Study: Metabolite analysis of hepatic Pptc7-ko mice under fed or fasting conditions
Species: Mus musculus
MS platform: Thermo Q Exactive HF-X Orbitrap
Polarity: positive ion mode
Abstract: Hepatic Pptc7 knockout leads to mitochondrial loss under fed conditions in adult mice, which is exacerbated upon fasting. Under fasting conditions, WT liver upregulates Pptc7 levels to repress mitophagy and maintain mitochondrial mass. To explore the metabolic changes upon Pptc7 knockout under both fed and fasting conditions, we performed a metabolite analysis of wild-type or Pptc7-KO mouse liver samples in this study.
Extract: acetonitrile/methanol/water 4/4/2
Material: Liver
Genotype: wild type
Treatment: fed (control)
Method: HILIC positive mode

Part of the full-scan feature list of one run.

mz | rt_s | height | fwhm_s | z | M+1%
102.034 | 436 | 7.1e5 | 13 | - | -
114.091 | 436 | 6.8e5 | 14 | - | -
94.045 | 436 | 5.2e5 | 12 | - | -
169.133 | 436 | 4.9e5 | 12 | - | -
113.107 | 436 | 3.8e5 | 14 | - | -
476.274 | 436 | 3.4e5 | 12 | - | -
116.071 | 437 | 3.1e6 | 12 | 1 | 7
119.126 | 437 | 1.0e6 | 10 | - | -
123.941 | 437 | 7.8e5 | 10 | - | -
238.164 | 437 | 6.4e5 | 13 | - | -
106.086 | 437 | 5.1e5 | 9 | - | -
85.076 | 437 | 4.1e5 | 12 | - | -
95.061 | 437 | 3.8e5 | 17 | - | -
74.097 | 437 | 2.3e6 | 7 | - | -
139.123 | 437 | 7.1e5 | 11 | - | -
209.052 | 437 | 5.0e5 | 12 | - | -
170.970 | 437 | 3.8e5 | 8 | - | -
120.081 | 438 | 4.2e6 | 13 | 1 | 9
164.056 | 438 | 8.8e5 | 12 | - | -
878.567 | 438 | 4.9e5 | 3 | - | -
73.077 | 438 | 3.6e5 | 11 | - | -
750.521 | 438 | 4.0e6 | 11 | - | -
721.506 | 438 | 3.5e6 | 7 | 1 | 50
104.107 | 438 | 2.8e6 | 16 | - | -
260.146 | 438 | 1.9e6 | 7 | 1 | 11
441.331 | 438 | 1.6e6 | 10 | 1 | 23
205.154 | 438 | 1.4e6 | 11 | - | -
206.121 | 438 | 1.3e6 | 11 | - | -
225.029 | 438 | 1.2e6 | 20 | - | -
253.238 | 438 | 1.1e6 | 7 | 1 | 16
502.277 | 438 | 7.8e5 | 12 | - | -
194.165 | 438 | 7.8e5 | 11 | - | -
876.550 | 438 | 6.0e5 | 3 | 1 | 70
473.264 | 438 | 5.7e5 | 6 | 1 | 38
463.327 | 438 | 5.6e5 | 9 | 1 | 29
146.117 | 438 | 3.7e5 | 7 | - | -
182.165 | 438 | 3.5e5 | 7 | - | -
156.113 | 439 | 2.4e6 | 10 | 1 | 10
115.087 | 439 | 1.1e6 | 11 | - | -
170.128 | 439 | 6.7e5 | 7 | - | -
267.008 | 439 | 5.2e5 | 8 | - | -
234.196 | 439 | 4.7e5 | 8 | - | -
301.075 | 439 | 4.5e5 | 7 | - | -
302.068 | 439 | 3.4e5 | 6 | - | -
178.032 | 440 | 1.6e6 | 7 | - | -
160.108 | 440 | 8.1e5 | 4 | - | -
860.614 | 440 | 1.4e6 | 3 | 1 | 46
862.629 | 440 | 1.3e6 | 3 | 1 | 41
448.341 | 440 | 9.2e5 | 6 | 1 | 21
184.003 | 440 | 5.8e5 | 8 | - | -
790.572 | 440 | 4.2e5 | 5 | - | -
702.412 | 440 | 4.2e5 | 24 | - | -
426.357 | 441 | 3.7e6 | 10 | - | -
852.549 | 441 | 2.3e6 | 3 | 1 | 57
872.556 | 441 | 2.1e6 | 2 | 1 | 46
870.539 | 441 | 1.6e6 | 2 | 1 | 50
842.564 | 441 | 1.4e6 | 3 | 1 | 52
838.628 | 441 | 1.4e6 | 4 | 1 | 60
824.614 | 441 | 9.8e5 | 3 | 1 | 66
848.611 | 441 | 9.0e5 | 3 | 1 | 41
941.557 | 441 | 7.5e5 | 2 | 1 | 53
766.572 | 441 | 7.5e5 | 3 | - | -
915.538 | 441 | 5.4e5 | 3 | - | -
939.542 | 441 | 5.3e5 | 3 | - | -
938.582 | 441 | 5.2e5 | 2 | - | -
917.553 | 441 | 5.1e5 | 3 | - | -
122.547 | 441 | 3.7e5 | 11 | - | -
820.582 | 441 | 3.5e6 | 3 | 1 | 49
818.564 | 441 | 1.8e6 | 4 | 1 | 56
848.554 | 441 | 1.8e6 | 3 | 1 | 52
829.053 | 441 | 7.5e5 | 3 | 1 | 49
831.066 | 441 | 6.3e5 | 3 | - | -
914.579 | 441 | 4.9e5 | 3 | - | -
826.533 | 442 | 1.8e6 | 3 | 1 | 50
910.551 | 442 | 1.4e6 | 4 | 1 | 59
794.604 | 442 | 8.5e5 | 4 | 1 | 75
864.620 | 442 | 8.1e5 | 3 | 1 | 54
923.507 | 442 | 5.6e5 | 3 | 1 | 62
819.064 | 442 | 5.1e5 | 5 | - | -
796.582 | 443 | 3.1e6 | 3 | 1 | 56
913.527 | 443 | 1.4e6 | 5 | 1 | 46
422.761 | 443 | 1.3e6 | 3 | 2 | 47
904.534 | 443 | 1.1e6 | 3 | 1 | 50
806.057 | 443 | 1.0e6 | 3 | 1 | 56
814.044 | 443 | 6.8e5 | 3 | 2 | 69
792.588 | 443 | 6.6e5 | 3 | 1 | 48
820.071 | 443 | 4.7e5 | 3 | - | -
792.551 | 443 | 2.3e6 | 4 | - | -
793.557 | 443 | 2.1e6 | 4 | - | -
886.552 | 443 | 1.3e6 | 4 | 1 | 78
816.549 | 443 | 1.3e6 | 3 | 2 | 88
889.524 | 443 | 1.1e6 | 3 | 1 | 55
818.507 | 443 | 9.9e5 | 3 | 1 | 43
410.761 | 443 | 9.0e5 | 3 | 2 | 50
880.535 | 443 | 8.8e5 | 3 | 1 | 47
840.617 | 443 | 8.8e5 | 3 | - | -
768.588 | 443 | 8.6e5 | 3 | 1 | 51
805.050 | 443 | 8.2e5 | 2 | - | -
899.506 | 443 | 6.4e5 | 3 | - | -
335.268 | 444 | 3.4e6 | 8 | - | -
768.552 | 444 | 1.7e6 | 4 | - | -
446.325 | 444 | 5.5e5 | 7 | - | -
850.566 | 444 | 4.7e5 | 4 | - | -
428.373 | 444 | 3.8e5 | 10 | - | -
562.345 | 444 | 3.4e5 | 10 | - | -
606.369 | 444 | 3.4e5 | 8 | - | -
427.361 | 444 | 1.0e6 | 10 | - | -
139.018 | 444 | 8.4e5 | 43 | - | -
140.985 | 444 | 5.8e5 | 17 | - | -
202.994 | 444 | 5.6e5 | 16 | - | -
339.017 | 444 | 4.9e5 | 20 | - | -
206.077 | 445 | 3.6e6 | 42 | - | -
824.553 | 445 | 3.0e6 | 3 | 1 | 57
822.535 | 445 | 2.4e6 | 3 | 1 | 50
167.048 | 445 | 2.0e6 | 42 | - | -
241.025 | 445 | 1.9e6 | 13 | - | -
800.615 | 445 | 1.3e6 | 3 | 1 | 55
890.581 | 445 | 1.0e6 | 2 | - | -
223.058 | 445 | 8.6e5 | 23 | - | -
412.777 | 445 | 6.8e5 | 2 | 2 | 34
891.539 | 445 | 6.2e5 | 3 | 1 | 56
893.555 | 445 | 5.9e5 | 4 | - | -
770.567 | 445 | 2.3e6 | 3 | 1 | 55
794.564 | 445 | 2.3e6 | 5 | 1 | 55
140.002 | 445 | 2.1e6 | 41 | - | -
795.065 | 445 | 1.0e6 | 4 | 2 | 122
794.058 | 445 | 7.4e5 | 4 | - | -
867.541 | 445 | 7.0e5 | 6 | - | -
208.075 | 445 | 6.4e5 | 27 | - | -
158.972 | 445 | 5.5e5 | 18 | - | -
793.054 | 445 | 5.2e5 | 4 | - | -
791.553 | 445 | 4.2e5 | 2 | - | -
776.520 | 445 | 4.1e5 | 2 | - | -
876.509 | 445 | 4.0e5 | 3 | - | -
139.988 | 445 | 3.7e5 | 14 | - | -
801.542 | 445 | 3.5e5 | 3 | - | -
862.552 | 446 | 3.2e6 | 3 | 1 | 57
184.073 | 446 | 2.9e6 | 8 | 1 | 7
182.031 | 446 | 1.7e6 | 44 | - | -
856.536 | 446 | 1.3e6 | 3 | 1 | 50
794.507 | 446 | 1.0e6 | 4 | - | -
240.027 | 446 | 6.9e5 | 15 | - | -
166.054 | 446 | 6.6e5 | 6 | - | -
124.024 | 446 | 5.9e5 | 17 | - | -
878.524 | 446 | 4.8e5 | 4 | - | -
297.926 | 446 | 4.6e5 | 13 | - | -
771.061 | 446 | 4.3e5 | 2 | - | -
334.294 | 446 | 4.2e5 | 3 | - | -
746.567 | 447 | 2.1e6 | 4 | 1 | 47
781.052 | 447 | 2.0e6 | 3 | 1 | 49
398.761 | 447 | 1.3e6 | 3 | 2 | 66
769.556 | 447 | 1.1e6 | 3 | 2 | 59
840.560 | 447 | 9.9e5 | 4 | 1 | 71
778.044 | 447 | 5.5e5 | 2 | - | -
753.476 | 447 | 5.0e5 | 3 | - | -
938.538 | 447 | 4.7e5 | 3 | - | -
183.061 | 447 | 4.1e5 | 26 | - | -
207.078 | 447 | 3.9e5 | 23 | - | -
944.555 | 447 | 3.7e5 | 4 | - | -
744.553 | 447 | 3.5e6 | 4 | 1 | 52
424.341 | 447 | 2.7e6 | 10 | 1 | 28
865.527 | 447 | 2.1e6 | 5 | 1 | 49
816.619 | 447 | 8.5e5 | 3 | 1 | 45
766.534 | 447 | 8.5e5 | 4 | 1 | 76
875.506 | 447 | 6.2e5 | 4 | - | -
881.500 | 447 | 5.9e5 | 3 | - | -
746.604 | 447 | 5.8e5 | 3 | 1 | 53
323.040 | 447 | 5.0e5 | 23 | - | -
860.538 | 447 | 3.5e5 | 6 | - | -
730.537 | 448 | 4.0e6 | 3 | 1 | 49
400.341 | 448 | 3.9e6 | 8 | 1 | 26
398.326 | 448 | 3.5e6 | 8 | 1 | 27
344.098 | 448 | 1.5e6 | 3 | - | -
752.520 | 448 | 1.3e6 | 2 | 1 | 40
370.294 | 448 | 1.2e6 | 10 | 1 | 24
240.975 | 448 | 9.0e5 | 16 | - | -
280.954 | 448 | 7.6e5 | 20 | - | -
422.325 | 448 | 7.3e5 | 8 | - | -
263.031 | 448 | 6.4e5 | 22 | - | -
185.021 | 448 | 5.6e5 | 39 | - | -
206.027 | 448 | 5.4e5 | 20 | - | -
770.509 | 448 | 5.1e5 | 3 | - | -
364.016 | 448 | 4.5e5 | 22 | - | -
241.049 | 448 | 4.2e5 | 37 | - | -
445.958 | 448 | 3.9e5 | 7 | - | -
242.023 | 448 | 3.4e5 | 13 | - | -
344.984 | 448 | 2.5e6 | 17 | - | -
685.435 | 448 | 2.2e6 | 18 | 1 | 50
372.310 | 448 | 1.9e6 | 10 | - | -
836.542 | 448 | 1.7e6 | 8 | 1 | 58
363.954 | 448 | 1.1e6 | 16 | - | -
701.409 | 448 | 8.7e5 | 6 | - | -
426.987 | 448 | 7.3e5 | 19 | - | -
453.167 | 448 | 6.9e5 | 21 | 1 | 24
437.193 | 448 | 6.4e5 | 8 | - | -
336.272 | 448 | 6.3e5 | 9 | - | -
720.552 | 448 | 6.0e5 | 2 | - | -
396.310 | 448 | 5.2e5 | 9 | - | -
382.294 | 448 | 5.2e5 | 5 | 1 | 35
147.022 | 448 | 5.0e5 | 21 | - | -
834.526 | 448 | 4.8e5 | 8 | - | -
322.978 | 448 | 4.3e5 | 12 | - | -
750.521 | 448 | 4.3e5 | 6 | 1 | 54
357.987 | 448 | 4.0e5 | 13 | - | -
362.956 | 448 | 4.0e5 | 15 | - | -
411.010 | 448 | 3.8e5 | 17 | - | -
394.291 | 448 | 3.6e5 | 12 | - | -
502.973 | 448 | 3.5e5 | 17 | - | -
726.461 | 448 | 3.5e5 | 19 | - | -
263.985 | 448 | 3.4e5 | 19 | - | -
100.112 | 449 | 9.3e5 | 4 | - | -
706.537 | 449 | 8.2e5 | 4 | 1 | 40
170.129 | 449 | 5.6e5 | 10 | - | -
281.951 | 450 | 1.9e6 | 19 | - | -
129.102 | 450 | 1.7e6 | 10 | - | -
812.543 | 450 | 1.2e6 | 8 | 1 | 65
379.993 | 450 | 5.2e5 | 20 | - | -
278.955 | 450 | 4.5e5 | 22 | - | -
360.958 | 450 | 4.3e5 | 22 | - | -
288.030 | 450 | 3.5e5 | 21 | - | -
244.263 | 451 | 3.7e5 | 27 | - | -
784.515 | 451 | 3.8e5 | 7 | - | -
508.990 | 451 | 3.4e5 | 19 | - | -
262.981 | 452 | 3.6e6 | 20 | - | -
304.007 | 452 | 1.2e6 | 20 | - | -
329.006 | 452 | 9.0e5 | 20 | 1 | 20
808.513 | 452 | 7.5e5 | 8 | 1 | 53
202.180 | 452 | 7.1e5 | 24 | - | -
420.970 | 452 | 5.4e5 | 16 | - | -
246.183 | 452 | 4.4e5 | 7 | - | -
813.683 | 452 | 3.9e5 | 8 | 1 | 54
297.991 | 452 | 3.6e5 | 22 | - | -
404.993 | 452 | 3.4e5 | 17 | - | -
116.071 | 452 | 4.2e6 | 7 | 1 | 5
223.008 | 452 | 3.8e5 | 23 | - | -
266.124 | 453 | 1.2e6 | 4 | 1 | 12
258.170 | 454 | 1.0e6 | 4 | - | -
100.087 | 454 | 6.5e5 | 12 | - | -
74.097 | 454 | 2.4e6 | 6 | - | -
265.158 | 454 | 1.1e6 | 3 | - | -
115.123 | 454 | 6.3e5 | 26 | - | -
373.314 | 454 | 4.0e5 | 11 | - | -
342.263 | 454 | 3.8e5 | 8 | - | -
289.212 | 455 | 1.6e6 | 4 | 1 | 13
278.178 | 455 | 3.4e5 | 4 | - | -
124.087 | 456 | 1.2e6 | 17 | - | -
152.056 | 456 | 6.5e5 | 7 | - | -
633.337 | 456 | 4.6e5 | 16 | - | -
270.001 | 456 | 4.1e5 | 19 | - | -
606.369 | 456 | 3.4e5 | 13 | - | -
227.077 | 457 | 1.4e6 | 3 | - | -
703.574 | 457 | 1.0e6 | 11 | 1 | 42
481.225 | 457 | 6.7e5 | 3 | - | -
202.969 | 457 | 1.3e6 | 23 | - | -
162.149 | 457 | 3.7e5 | 6 | - | -
344.279 | 458 | 8.1e5 | 6 | 1 | 20
252.939 | 458 | 4.6e5 | 15 | - | -
167.118 | 459 | 8.3e5 | 8 | - | -
243.116 | 459 | 4.2e5 | 3 | - | -
198.058 | 459 | 7.1e5 | 6 | - | -
155.118 | 459 | 6.8e5 | 5 | - | -
164.007 | 459 | 6.4e5 | 11 | - | -
149.018 | 460 | 2.8e6 | 7 | 1 | 5
162.008 | 460 | 1.3e6 | 14 | - | -
150.091 | 460 | 6.8e5 | 6 | - | -
190.045 | 460 | 4.6e5 | 7 | - | -
633.838 | 460 | 3.6e5 | 9 | - | -
630.859 | 460 | 3.4e5 | 16 | - | -
179.035 | 460 | 2.2e6 | 14 | - | -
247.003 | 460 | 1.7e6 | 21 | - | -
284.972 | 460 | 1.3e6 | 23 | - | -
247.166 | 460 | 1.1e6 | 25 | 1 | 15
267.967 | 460 | 7.9e5 | 12 | - | -
269.966 | 460 | 7.0e5 | 13 | - | -
231.021 | 460 | 6.1e5 | 6 | - | -
250.941 | 460 | 5.1e5 | 16 | - | -
307.007 | 460 | 4.8e5 | 7 | - | -
266.031 | 460 | 4.4e5 | 7 | - | -
628.381 | 460 | 4.1e5 | 19 | 2 | 61
249.094 | 460 | 3.9e5 | 6 | - | -
313.024 | 460 | 3.7e5 | 8 | - | -
181.033 | 461 | 1.2e6 | 7 | - | -
502.292 | 461 | 1.1e6 | 4 | - | -
143.118 | 461 | 8.1e5 | 16 | - | -
236.175 | 461 | 5.4e5 | 18 | - | -
112.087 | 462 | 2.5e6 | 7 | 1 | 6
249.180 | 462 | 1.5e6 | 4 | 1 | 13
351.001 | 462 | 1.1e6 | 18 | - | -
434.312 | 462 | 8.0e5 | 19 | 1 | 25
196.144 | 462 | 6.7e5 | 5 | - | -
433.004 | 462 | 5.6e5 | 18 | - | -
366.975 | 462 | 3.6e5 | 24 | - | -
271.972 | 462 | 6.3e5 | 18 | - | -
572.426 | 463 | 2.6e6 | 4 | 1 | 31
677.363 | 463 | 4.7e5 | 6 | 2 | 86
189.970 | 463 | 4.7e5 | 19 | - | -
187.998 | 463 | 4.2e5 | 18 | - | -
134.117 | 464 | 3.1e6 | 11 | - | -
586.441 | 464 | 2.1e6 | 5 | 2 | 66
448.341 | 464 | 1.2e6 | 5 | 1 | 30
356.279 | 464 | 1.1e6 | 5 | 1 | 22
655.350 | 464 | 5.7e5 | 12 | 2 | 65
228.022 | 464 | 5.5e5 | 22 | - | -
674.885 | 464 | 4.2e5 | 13 | - | -
652.873 | 464 | 3.9e5 | 7 | 1 | 24
454.388 | 464 | 3.8e5 | 3 | - | -
250.201 | 464 | 3.4e5 | 2 | - | -
140.143 | 464 | 3.4e5 | 4 | - | -
820.598 | 464 | 9.9e5 | 4 | 1 | 53
123.117 | 464 | 9.7e5 | 5 | - | -
292.991 | 464 | 6.8e5 | 13 | - | -
374.994 | 464 | 5.6e5 | 4 | - | -
159.151 | 464 | 4.9e5 | 4 | - | -
111.092 | 465 | 2.3e6 | 10 | 1 | 8
87.092 | 465 | 5.4e5 | 6 | - | -
112.051 | 465 | 1.5e6 | 6 | - | -
145.097 | 465 | 9.6e5 | 4 | - | -
446.325 | 465 | 7.9e5 | 5 | 1 | 31
478.292 | 465 | 4.9e5 | 4 | - | -
452.373 | 465 | 4.2e5 | 4 | - | -
450.357 | 465 | 3.5e5 | 3 | - | -
428.375 | 466 | 1.6e6 | 3 | 1 | 35
188.054 | 466 | 1.1e6 | 9 | - | -
217.006 | 466 | 1.0e6 | 10 | - | -
236.037 | 466 | 8.9e5 | 11 | - | -
244.092 | 466 | 8.4e5 | 6 | - | -
650.395 | 466 | 7.6e5 | 10 | 2 | 69
323.002 | 466 | 6.4e5 | 9 | - | -
266.074 | 466 | 5.4e5 | 6 | - | -
541.347 | 466 | 3.7e5 | 3 | - | -
473.264 | 466 | 2.3e6 | 20 | 1 | 33
166.072 | 466 | 1.6e6 | 9 | - | -
252.015 | 466 | 1.2e6 | 9 | - | -
176.029 | 467 | 4.1e6 | 9 | - | -
206.175 | 467 | 9.7e5 | 3 | - | -
412.341 | 467 | 6.4e5 | 3 | - | -
414.357 | 467 | 6.3e5 | 3 | - | -
136.006 | 467 | 6.1e5 | 8 | - | -
414.321 | 467 | 4.5e5 | 3 | - | -
124.087 | 467 | 1.5e6 | 7 | - | -
231.170 | 467 | 9.8e5 | 4 | - | -
526.292 | 468 | 3.7e6 | 3 | 1 | 28
422.325 | 468 | 3.2e6 | 4 | 1 | 28
74.097 | 468 | 2.6e6 | 7 | 1 | 7
329.019 | 468 | 8.3e5 | 7 | - | -
188.091 | 468 | 7.8e5 | 4 | - | -
168.149 | 468 | 6.5e5 | 15 | - | -
548.273 | 468 | 4.8e5 | 3 | - | -
210.073 | 468 | 3.4e5 | 3 | - | -
502.292 | 469 | 2.7e6 | 3 | 1 | 26
813.683 | 469 | 2.2e6 | 3 | 1 | 57
672.408 | 469 | 1.5e6 | 7 | 2 | 60
420.309 | 469 | 1.2e6 | 3 | 1 | 37
247.016 | 469 | 1.1e6 | 7 | - | -
716.434 | 469 | 8.6e5 | 5 | - | -
708.510 | 469 | 7.7e5 | 6 | 1 | 49
316.248 | 469 | 7.2e5 | 6 | - | -
811.667 | 469 | 6.8e5 | 3 | 1 | 53
384.311 | 469 | 5.8e5 | 3 | 1 | 25
524.274 | 469 | 5.3e5 | 3 | - | -
254.105 | 469 | 5.2e5 | 4 | - | -
562.349 | 469 | 4.7e5 | 3 | - | -
787.666 | 469 | 4.6e5 | 3 | 1 | 53
736.541 | 469 | 4.5e5 | 3 | 1 | 53
835.665 | 469 | 4.1e5 | 3 | - | -
282.136 | 469 | 3.6e5 | 3 | - | -
301.983 | 469 | 3.4e5 | 8 | - | -
396.310 | 469 | 4.4e6 | 3 | 1 | 28
382.294 | 469 | 4.0e6 | 3 | 1 | 23
150.977 | 469 | 2.2e6 | 7 | - | -
130.159 | 469 | 8.0e5 | 56 | - | -
314.232 | 469 | 7.7e5 | 6 | - | -
225.207 | 469 | 5.2e5 | 30 | - | -
591.324 | 469 | 4.1e5 | 7 | - | -
386.326 | 470 | 1.7e6 | 3 | 1 | 20
694.421 | 470 | 9.9e5 | 12 | 2 | 69
358.294 | 470 | 8.1e5 | 3 | - | -
785.651 | 470 | 5.5e5 | 3 | 1 | 46
113.107 | 470 | 5.3e5 | 39 | - | -
248.211 | 470 | 3.5e6 | 5 | 2 | 31
716.935 | 470 | 6.8e5 | 5 | - | -
98.097 | 470 | 3.8e5 | 7 | - | -
495.415 | 471 | 3.3e6 | 5 | 1 | 34
482.323 | 471 | 2.4e6 | 3 | 1 | 22
480.308 | 471 | 2.1e6 | 3 | 1 | 26
174.149 | 471 | 1.4e6 | 22 | 1 | 12
590.320 | 471 | 1.3e6 | 7 | - | -
394.293 | 471 | 1.1e6 | 5 | - | -
104.053 | 471 | 7.2e5 | 6 | - | -
168.047 | 471 | 7.1e5 | 5 | - | -
504.306 | 471 | 4.8e5 | 3 | - | -
191.081 | 471 | 4.6e5 | 4 | - | -
392.277 | 471 | 4.5e5 | 4 | - | -
578.259 | 471 | 3.7e5 | 5 | - | -
368.279 | 471 | 2.2e6 | 3 | 1 | 20
566.321 | 471 | 1.8e6 | 6 | 1 | 32
236.056 | 471 | 1.5e6 | 6 | - | -
299.008 | 471 | 1.3e6 | 11 | - | -
164.572 | 471 | 7.5e5 | 4 | - | -
163.542 | 471 | 7.4e5 | 5 | - | -
